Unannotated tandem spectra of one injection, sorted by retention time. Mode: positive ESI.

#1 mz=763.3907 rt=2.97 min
{"ms2": {"98.0594": 5, "134.0788": 12, "150.0894": 22, "164.1068": 99, "165.0574": 6, "165.1083": 9, "168.1377": 6, "176.0520": 18, "196.0917": 8, "199.1582": 6, "204.0669": 4, "220.0945": 7, "222.0770": 22, "223.0823": 6, "277.1908": 25, "278.1885": 9, "282.1320": 29, "308.1281": 9, "309.1207": 5, "326.1375": 13, "344.1290": 5, "376.2200": 5, "434.2468": 7, "441.1913": 5, "459.1491": 5, "459.2120": 23, "460.2181": 16, "473.2297": 26, "474.2323": 8, "494.3328": 6, "515.1857": 6, "568.3026": 9, "664.2728": 7, "761.3967": 6, "761.4396": 5, "763.3898": 100}}

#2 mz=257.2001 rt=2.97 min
{"ms2": {"103.0564": 7, "105.0692": 23, "132.0583": 8, "145.0672": 9, "187.1189": 5, "198.9940": 5, "200.1061": 5, "214.1202": 5, "218.0773": 9, "255.1215": 7, "257.1992": 100}}

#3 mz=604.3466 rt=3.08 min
{"ms2": {"153.1018": 6, "181.0954": 4, "183.1083": 3, "197.1057": 3, "199.1088": 10, "227.1022": 8, "228.1028": 4, "245.0957": 8, "261.0879": 4, "262.1217": 4, "266.2436": 4, "325.0869": 3, "326.1697": 6, "352.7504": 3, "384.7399": 2, "412.2245": 2, "425.2441": 3, "440.2216": 6, "451.3424": 3, "451.7933": 6, "465.7867": 7, "466.3196": 3, "479.2404": 3, "483.7911": 5, "497.7867": 5, "498.2897": 3, "498.7946": 3, "501.8194": 3, "533.3251": 3, "549.8271": 5, "567.2642": 4, "572.8538": 3, "585.2706": 5, "595.8354": 5, "596.3293": 5, "604.3464": 100}}

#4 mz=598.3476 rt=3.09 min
{"ms2": {"119.0772": 9, "133.0851": 9, "137.0570": 8, "144.0782": 10, "148.1120": 100, "149.1152": 13, "150.0896": 12, "157.1130": 9, "171.0897": 9, "194.1112": 8, "195.1222": 8, "196.0931": 6, "210.1068": 17, "247.1391": 6, "290.1770": 6, "347.1797": 9, "361.2061": 9, "373.2078": 6, "389.2469": 23, "391.2216": 13, "526.3163": 8, "598.3459": 71}}

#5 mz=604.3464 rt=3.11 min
{"ms2": {"84.0698": 5, "121.0630": 6, "181.0963": 5, "196.0996": 5, "197.1001": 6, "199.1062": 11, "201.1225": 7, "217.0934": 6, "227.1031": 11, "228.1035": 6, "245.0961": 7, "261.0836": 8, "266.2497": 6, "326.1700": 7, "423.2119": 5, "440.2250": 7, "441.2234": 5, "451.7928": 7, "452.2895": 5, "458.7604": 5, "465.7824": 5, "466.2929": 6, "472.2749": 6, "497.7831": 6, "498.2865": 6, "501.8363": 5, "520.2391": 6, "550.2576": 5, "573.3459": 6, "585.2725": 6, "586.2479": 6, "590.3492": 5, "595.8270": 5, "596.3339": 7, "601.3497": 6, "604.3480": 100}}

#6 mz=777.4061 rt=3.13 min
{"ms2": {"144.0665": 6, "149.0840": 4, "150.0925": 6, "164.1064": 100, "165.1093": 8, "176.0704": 13, "208.0930": 8, "210.1127": 11, "220.0945": 5, "236.0918": 19, "277.1892": 16, "280.1340": 4, "312.1570": 14, "340.1531": 15, "358.1671": 7, "420.2476": 5, "455.2189": 6, "473.2292": 34, "474.2293": 6, "777.4061": 78}}

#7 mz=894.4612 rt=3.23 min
{"ms2": {"148.1148": 5, "200.0415": 4, "218.0460": 5, "286.1626": 5, "466.2692": 5, "539.2610": 4, "617.2847": 5, "620.3277": 5, "682.3965": 4, "687.3310": 11, "688.3417": 10, "719.3613": 17, "720.3576": 7, "721.3596": 4, "833.2614": 4, "834.2565": 5, "894.4615": 100}}

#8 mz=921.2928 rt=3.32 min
{"ms2": {"100.1126": 38, "178.1208": 44, "179.1265": 16, "190.0206": 28, "214.0486": 31, "295.2072": 20, "315.1421": 22, "339.0424": 21, "367.0373": 23, "385.0434": 15, "488.3129": 37, "489.3176": 28, "552.1533": 20, "573.1010": 14, "609.0964": 20, "677.9753": 19, "687.3262": 16, "707.3956": 18, "818.9307": 20, "863.3152": 14, "918.4977": 16, "921.2943": 100}}

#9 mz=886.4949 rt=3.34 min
{"ms2": {"148.1115": 100, "149.1148": 12, "164.1057": 25, "166.1201": 5, "194.1155": 16, "195.1226": 5, "210.1145": 15, "265.1877": 12, "290.1751": 23, "291.1803": 8, "359.2308": 57, "360.2365": 16, "387.2264": 9, "388.2293": 4, "401.2106": 6, "458.2993": 48, "459.3018": 13, "486.2948": 71, "487.2995": 22, "488.3078": 4, "677.3885": 24, "678.3878": 12, "886.4952": 56}}

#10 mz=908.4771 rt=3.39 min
{"ms2": {"148.1133": 13, "151.0741": 8, "154.0009": 9, "172.0033": 35, "173.0515": 10, "193.1685": 8, "196.0434": 11, "197.0435": 6, "214.0529": 23, "222.1446": 7, "223.1599": 8, "227.1011": 8, "239.1729": 7, "339.1108": 7, "350.0391": 10, "362.0823": 8, "367.0414": 12, "385.0516": 11, "386.0549": 8, "552.1430": 17, "573.1127": 10, "593.0751": 7, "619.2961": 7, "620.3094": 10, "687.3359": 53, "688.3381": 14, "689.3684": 8, "701.3488": 16, "716.3826": 10, "733.3755": 59, "734.2615": 7, "734.3824": 26, "735.3802": 12, "777.8350": 8, "905.3302": 7, "908.4789": 100}}

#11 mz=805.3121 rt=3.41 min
{"ms2": {"132.0605": 4, "144.0421": 4, "148.0529": 5, "149.0587": 4, "150.0677": 7, "164.0804": 100, "165.0831": 8, "194.0491": 15, "195.0515": 10, "196.0636": 4, "197.0741": 5, "220.0615": 6, "222.0404": 20, "223.0453": 4, "229.1147": 4, "238.1059": 17, "264.0791": 7, "277.1452": 29, "294.1046": 4, "298.0973": 17, "305.1369": 10, "308.0797": 5, "326.0861": 21, "327.0912": 15, "376.1657": 4, "386.1318": 6, "420.1848": 7, "483.1778": 8, "501.1817": 40, "502.1833": 11, "503.1949": 4, "805.3106": 95}}

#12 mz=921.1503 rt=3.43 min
{"ms2": {"107.0666": 8, "128.0836": 10, "140.0847": 8, "143.0381": 8, "156.0771": 23, "171.0311": 10, "171.9797": 30, "178.0009": 8, "196.0105": 33, "197.0152": 8, "214.0184": 55, "215.0225": 9, "235.1419": 15, "253.1490": 10, "312.9430": 13, "313.1604": 9, "348.9716": 7, "360.0052": 8, "366.9821": 22, "384.0372": 7, "384.9909": 33, "385.9988": 9, "395.9861": 7, "500.9737": 10, "520.9332": 8, "555.0110": 29, "557.0079": 13, "590.9815": 12, "591.9903": 8, "592.9779": 11, "740.0896": 8, "742.0884": 7, "772.1195": 10, "813.1298": 7, "885.1837": 8, "921.1494": 100}}

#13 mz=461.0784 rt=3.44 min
{"ms2": {"100.0976": 7, "107.0687": 13, "115.0127": 8, "140.0840": 11, "143.0408": 8, "171.0296": 8, "171.9781": 20, "196.0119": 43, "198.0067": 16, "210.9895": 7, "211.9944": 7, "214.0186": 100, "215.0253": 16, "220.0067": 7, "235.1398": 12, "281.1713": 7, "313.0534": 7, "320.9821": 10, "324.9797": 8, "340.0757": 20, "349.0802": 33, "349.1302": 7, "350.0795": 10, "366.9831": 7, "368.9890": 10, "384.1278": 8, "384.9908": 7, "432.0490": 7, "434.0891": 19, "435.0870": 12, "443.0839": 16, "444.0904": 7, "452.0699": 15, "453.0721": 9, "459.2095": 13, "461.0767": 40}}

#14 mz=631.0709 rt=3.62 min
{"ms2": {"172.0083": 6, "196.0443": 7, "210.1346": 9, "214.0519": 14, "265.8650": 5, "278.0462": 12, "279.0501": 10, "280.0374": 7, "367.0352": 5, "386.0441": 5, "393.1745": 5, "394.0468": 24, "395.0449": 9, "407.0365": 8, "408.0382": 7, "419.2441": 5, "424.1026": 8, "430.1283": 5, "466.1059": 100, "467.1077": 15, "468.1015": 35, "469.1108": 5, "480.0510": 5, "522.4069": 5, "523.0368": 14, "525.0363": 6, "553.1026": 10, "554.1044": 6, "595.0928": 93, "596.0977": 35, "597.0921": 39, "598.0897": 9, "599.1019": 6, "611.0828": 12, "612.0891": 11, "631.0718": 58}}

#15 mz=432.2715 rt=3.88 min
{"ms2": {"153.0338": 5, "191.0654": 6, "207.0616": 37, "208.0664": 8, "209.0729": 5, "225.1508": 5, "248.1949": 18, "432.2705": 100}}

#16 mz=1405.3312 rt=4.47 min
{"ms2": {"550.2701": 5, "677.1867": 22, "678.1807": 9, "679.1820": 8, "695.1658": 4, "707.3939": 4, "713.1590": 100, "713.8139": 5, "714.1635": 41, "714.2573": 4, "715.0657": 6, "715.1583": 90, "716.1596": 30, "717.0971": 4, "717.1583": 11, "718.1406": 12, "1405.3365": 9}}

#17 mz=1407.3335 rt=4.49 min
{"ms2": {"677.1876": 9, "678.1821": 7, "679.1786": 10, "713.0710": 4, "713.1595": 100, "714.1616": 32, "715.1577": 62, "716.1614": 22, "717.1534": 23, "718.1649": 9, "1407.3405": 5}}

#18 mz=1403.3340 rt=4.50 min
{"ms2": {"677.1791": 22, "706.3614": 5, "707.3615": 4, "713.0666": 4, "713.1600": 100, "714.1642": 31, "715.0704": 5, "715.1571": 60, "716.1577": 19, "717.1595": 11, "1403.3225": 5}}

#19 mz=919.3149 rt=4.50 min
{"ms2": {"183.1416": 38, "449.2120": 31, "633.3701": 39, "677.9797": 36, "919.3182": 100}}

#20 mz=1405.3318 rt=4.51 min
{"ms2": {"677.1854": 10, "679.1830": 7, "713.1619": 100, "714.1638": 41, "715.1593": 80, "716.1589": 23, "717.1542": 18, "718.1609": 6, "1405.3433": 6}}

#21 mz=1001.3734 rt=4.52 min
{"ms2": {"633.1920": 5, "677.1856": 59, "678.1879": 17, "679.1828": 22, "680.1857": 13, "713.1597": 100, "714.1611": 26, "715.1584": 67, "716.1633": 22, "717.1559": 15, "718.1564": 5}}

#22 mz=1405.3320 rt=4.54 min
{"ms2": {"677.1860": 13, "678.1876": 5, "679.1821": 9, "693.1759": 6, "713.1610": 100, "714.1624": 43, "715.1589": 84, "716.1625": 26, "717.1559": 25, "718.1607": 6, "1405.3341": 5}}

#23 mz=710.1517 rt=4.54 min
{"ms2": {"129.9959": 6, "193.0465": 5, "198.0576": 48, "199.0582": 8, "200.0344": 5, "211.0529": 21, "215.0835": 60, "216.0865": 9, "239.0484": 28, "240.0549": 6, "241.0463": 6, "329.0862": 6, "417.1645": 5, "435.1117": 11, "436.1178": 8, "451.1006": 9, "453.1285": 16, "454.1291": 6, "455.1329": 5, "478.0995": 6, "479.0353": 6, "479.0926": 6, "633.1940": 23, "634.2042": 8, "637.1082": 5, "655.2110": 6, "677.1849": 100, "678.1862": 22, "679.1824": 8, "691.1818": 62, "692.1817": 25, "693.1760": 57, "694.1765": 22, "695.1721": 12, "696.1796": 7, "710.1570": 6}}

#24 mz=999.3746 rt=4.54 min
{"ms2": {"633.1947": 5, "677.1843": 100, "678.1880": 29, "679.1805": 33, "680.1844": 7, "713.1608": 94, "714.1619": 42, "715.1580": 79, "716.1593": 37, "717.1583": 13, "718.1556": 4}}

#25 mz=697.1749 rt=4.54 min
{"ms2": {"121.1009": 6, "129.9961": 6, "157.0785": 6, "159.0746": 6, "164.1060": 7, "180.0468": 12, "182.0264": 18, "193.0425": 15, "195.0357": 12, "198.0575": 95, "199.0583": 19, "200.0386": 59, "201.0412": 14, "202.0302": 9, "211.0541": 100, "212.0578": 12, "213.0507": 22, "214.0516": 9, "215.0836": 54, "216.0852": 11, "222.0549": 6, "238.0633": 12, "239.0472": 15, "240.0550": 14, "241.0489": 6, "246.0431": 6, "257.0630": 6, "453.1299": 6, "454.1331": 6, "455.1294": 10, "479.0963": 7, "693.1747": 40, "694.1801": 87, "695.1758": 76, "695.3030": 8, "697.1701": 14}}

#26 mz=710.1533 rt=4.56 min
{"ms2": {"193.0414": 5, "198.0568": 51, "199.0576": 11, "200.0384": 11, "211.0525": 21, "215.0452": 5, "215.0851": 59, "216.0885": 6, "217.0808": 5, "221.0499": 5, "238.0685": 6, "239.0466": 22, "246.0360": 7, "419.1600": 6, "435.1163": 11, "441.1260": 6, "449.1124": 6, "453.1298": 16, "454.1331": 7, "455.1248": 5, "478.1056": 5, "480.0314": 7, "593.1136": 5, "633.1869": 27, "634.1966": 9, "635.1072": 9, "677.1849": 100, "678.1848": 34, "679.1808": 7, "691.1769": 45, "692.1763": 16, "693.1744": 55, "694.1827": 15, "695.1746": 13, "696.1755": 6, "707.3674": 8}}

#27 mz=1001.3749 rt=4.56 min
{"ms2": {"633.1863": 7, "635.1951": 4, "677.1843": 71, "678.1862": 33, "679.1828": 40, "680.1868": 13, "681.1786": 5, "682.1848": 5, "713.1620": 100, "714.1614": 44, "715.1582": 77, "716.1617": 24, "717.1575": 23, "718.1622": 11}}

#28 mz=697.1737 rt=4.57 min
{"ms2": {"109.0807": 9, "110.0855": 9, "121.1040": 13, "157.1057": 9, "164.1076": 11, "180.0465": 18, "181.0477": 11, "182.0263": 23, "193.0410": 18, "198.0575": 81, "199.0606": 14, "200.0380": 46, "202.0365": 11, "211.0240": 13, "211.0530": 96, "212.0565": 19, "213.0502": 14, "215.0842": 45, "216.0860": 14, "217.0800": 13, "221.0367": 12, "239.0500": 12, "240.0545": 13, "295.0707": 9, "435.1121": 12, "457.1307": 11, "479.1007": 11, "481.0912": 10, "563.1513": 10, "607.1480": 29, "659.2036": 11, "665.1885": 28, "693.1788": 15, "694.1798": 66, "695.1768": 100, "697.1805": 14}}

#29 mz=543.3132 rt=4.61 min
{"ms2": {"184.0689": 5, "342.0875": 8, "343.0696": 7, "343.2725": 7, "390.6945": 7, "540.2968": 7, "540.8200": 6, "543.3118": 100}}

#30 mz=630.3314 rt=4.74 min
{"ms2": {"111.0800": 7, "134.0978": 7, "184.9925": 9, "196.1765": 10, "206.1184": 10, "209.0739": 5, "210.1487": 8, "216.1011": 100, "217.1050": 16, "244.1340": 16, "328.1784": 14, "339.1694": 6, "347.2099": 11, "386.3105": 8, "413.2202": 7, "555.3180": 8, "628.2686": 8, "628.3128": 16, "630.3341": 25}}

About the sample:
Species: Alcyonacea (coral)
Acquired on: maXis 4G
Preparation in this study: Extracts analysed on a maXis 4G Q-TOF mass spectrometer.
Material: coral extract
Method: maXis 4G, LC-MS/MS
Title: SIO coral
Repository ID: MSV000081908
